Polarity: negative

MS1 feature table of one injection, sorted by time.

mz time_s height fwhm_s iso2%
755.188 244 2.3e1 9 -
340.841 244 2.1e1 6 -
593.540 244 1.2e1 8 -
429.790 245 2.7e1 22 -
218.824 245 2.3e1 9 -
296.782 245 1.8e1 11 -
368.711 246 1.4e1 8 -
146.930 246 1.4e1 6 -
294.796 246 1.2e1 10 -
865.159 247 2.3e1 9 -
217.827 247 1.4e1 4 -
450.665 248 1.9e1 9 -
145.897 248 1.6e1 8 -
214.825 248 1.3e1 6 -
297.801 248 1.1e1 8 -
365.713 249 2.6e1 13 -
430.782 249 1.0e1 12 -
202.886 250 2.7e1 7 -
309.780 250 2.7e1 12 -
359.701 250 2.0e1 15 -
444.671 250 2.0e1 7 -
379.707 250 1.8e1 6 -
166.886 250 1.6e1 7 -
260.817 250 1.6e1 19 -
505.610 250 1.6e1 5 -
504.605 250 1.4e1 6 -
642.606 251 1.6e1 8 -
145.892 252 1.7e1 12 -
542.717 252 1.4e1 8 -
258.820 252 1.3e1 8 -
531.695 253 2.4e1 14 -
239.862 254 1.2e1 15 -
452.663 254 1.1e1 9 -
410.735 255 1.4e1 10 -
115.917 255 1.1e1 18 -
533.714 256 1.5e1 14 -
767.015 257 2.3e1 4 -
403.698 257 1.2e1 8 -
148.896 258 2.2e1 57 -
259.819 258 1.5e1 11 -
